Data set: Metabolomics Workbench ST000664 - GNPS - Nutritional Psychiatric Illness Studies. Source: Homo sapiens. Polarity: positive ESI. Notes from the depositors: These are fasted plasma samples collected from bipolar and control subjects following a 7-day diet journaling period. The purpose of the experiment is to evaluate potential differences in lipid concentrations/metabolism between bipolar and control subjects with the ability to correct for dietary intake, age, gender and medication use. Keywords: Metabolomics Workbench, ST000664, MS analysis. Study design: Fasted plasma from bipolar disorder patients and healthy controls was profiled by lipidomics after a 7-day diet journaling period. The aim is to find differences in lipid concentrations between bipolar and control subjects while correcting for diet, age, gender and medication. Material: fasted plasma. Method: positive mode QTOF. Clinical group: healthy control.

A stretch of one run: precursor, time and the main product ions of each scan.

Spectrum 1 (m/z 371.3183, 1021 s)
59.0628, 215 / 116.9681, 482 / 134.9789, 42 / 184.8577, 52 / 195.0361, 999 / 232.9827, 68 / 268.9504, 112 / 293.0056, 51 / 310.9969, 134 / 329.0070, 218 / 353.0440, 76

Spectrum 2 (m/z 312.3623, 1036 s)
116.9673, 28 / 118.0880, 22 / 118.1231, 19 / 165.0529, 18 / 175.1149, 20 / 193.1226, 41 / 195.0379, 44 / 221.1154, 113 / 222.1247, 14 / 226.9488, 14 / 227.0440, 27 / 233.9894, 17 / 234.9400, 20 / 239.1281, 39 / 249.1831, 18 / 251.9711, 30 / 277.1846, 35 / 277.2183, 25 / 294.2382, 14 / 295.1917, 325 / 295.2601, 14 / 312.3625, 999

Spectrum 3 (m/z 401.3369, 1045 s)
59.0635, 82 / 195.0351, 25 / 196.9505, 30 / 214.9556, 57 / 217.0159, 26 / 239.0008, 62 / 256.9636, 36 / 258.9608, 34 / 259.0664, 125 / 280.9366, 99 / 281.0509, 46 / 289.0711, 46 / 296.9584, 201 / 338.9697, 27 / 340.9693, 187 / 341.0059, 35 / 341.0884, 105 / 341.9437, 31 / 343.0849, 76 / 365.3181, 29 / 383.3312, 98 / 401.3421, 999

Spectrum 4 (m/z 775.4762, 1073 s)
133.0902, 67 / 177.1199, 58 / 221.1541, 43 / 353.2120, 46 / 445.2067, 338 / 463.2089, 73 / 651.3323, 50 / 671.2100, 50 / 713.7897, 78 / 715.3534, 52 / 715.4619, 999 / 715.5144, 110 / 733.4843, 85 / 766.9442, 54 / 766.9797, 195 / 767.4542, 54 / 772.9984, 40

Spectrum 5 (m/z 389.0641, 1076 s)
116.9684, 293 / 134.9787, 43 / 195.0365, 999 / 371.0536, 226 / 389.0656, 72

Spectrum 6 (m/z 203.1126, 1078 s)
82.9989, 999 / 101.0088, 813 / 101.9466, 54 / 111.0047, 82 / 119.0187, 108 / 125.0257, 50 / 125.0686, 88 / 143.0174, 201 / 143.0549, 798 / 155.0793, 63 / 161.0323, 42 / 161.0670, 204 / 161.1008, 68 / 167.0834, 112 / 185.0904, 76 / 186.1147, 43 / 203.1113, 258

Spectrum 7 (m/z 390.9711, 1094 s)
146.8740, 74 / 148.8882, 135 / 149.0244, 615 / 167.0295, 54 / 195.0345, 62 / 197.0430, 59 / 198.9751, 114 / 214.9539, 343 / 232.9848, 250 / 250.9977, 83 / 256.9803, 50 / 269.0013, 59 / 270.9774, 145 / 271.9388, 54 / 279.1611, 50 / 304.8570, 180 / 306.8837, 165 / 331.0396, 184 / 348.8871, 56 / 348.9214, 78 / 373.0528, 193 / 390.9691, 999

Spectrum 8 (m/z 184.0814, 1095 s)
82.9994, 999 / 101.0072, 573 / 111.0056, 112 / 124.0254, 672 / 143.0201, 193 / 143.0557, 282 / 161.0633, 70 / 184.0815, 199

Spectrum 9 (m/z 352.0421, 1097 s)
146.8781, 130 / 148.8891, 155 / 190.9410, 47 / 232.9828, 999 / 250.9932, 134 / 292.0192, 70 / 293.0014, 464 / 311.0160, 63

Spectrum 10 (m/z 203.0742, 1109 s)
82.9988, 947 / 84.0004, 40 / 101.0096, 999 / 102.9683, 47 / 111.0043, 88 / 125.0726, 47 / 143.0205, 304 / 143.0356, 48 / 143.0559, 629 / 155.0844, 98 / 161.0654, 170 / 167.0805, 90 / 185.0889, 75 / 186.1091, 47

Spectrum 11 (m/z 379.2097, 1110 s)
154.9331, 101 / 172.9438, 67 / 196.9436, 139 / 214.9549, 999 / 232.9650, 69 / 256.9645, 260 / 257.0000, 134 / 257.9700, 41 / 258.9642, 409 / 275.0135, 74 / 319.0018, 68

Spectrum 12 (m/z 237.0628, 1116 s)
88.9375, 65 / 98.9760, 215 / 114.9530, 50 / 116.9681, 966 / 134.9787, 91 / 158.9958, 113 / 159.0325, 66 / 195.0354, 999

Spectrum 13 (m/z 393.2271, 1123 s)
98.9723, 72 / 148.8882, 100 / 149.0234, 999 / 195.0320, 81 / 216.9500, 532 / 230.8905, 88 / 232.9833, 390 / 234.9002, 66 / 256.9646, 224 / 271.9427, 206 / 272.9089, 95 / 272.9516, 580 / 288.9837, 98 / 293.0062, 330 / 332.8564, 176 / 332.9291, 140 / 332.9562, 88 / 332.9863, 79 / 374.9398, 858 / 374.9792, 130 / 376.2576, 373 / 376.2728, 140

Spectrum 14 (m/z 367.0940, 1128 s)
59.0630, 637 / 263.0150, 78 / 309.0413, 999 / 340.0837, 67 / 367.0951, 665

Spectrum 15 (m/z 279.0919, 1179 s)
98.9761, 999 / 149.0231, 189 / 158.9960, 703 / 159.0327, 383 / 177.0065, 57 / 201.0463, 311 / 219.0169, 82 / 219.0544, 172 / 219.0902, 59 / 279.0920, 713

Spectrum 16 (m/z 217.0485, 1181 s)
54.9883, 58 / 59.0636, 62 / 71.9539, 45 / 97.9907, 63 / 98.9757, 999 / 118.0869, 43 / 129.0739, 46 / 130.9164, 43 / 155.0699, 87 / 157.0180, 311 / 158.0121, 610 / 173.0767, 48 / 175.9863, 82 / 199.0937, 75

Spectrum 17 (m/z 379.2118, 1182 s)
149.0228, 77 / 154.9326, 105 / 172.9440, 101 / 196.9437, 103 / 214.9537, 999 / 232.9651, 93 / 256.9648, 246 / 256.9986, 99 / 257.9697, 50 / 258.9596, 304 / 275.0124, 71 / 280.0983, 45 / 319.0017, 114
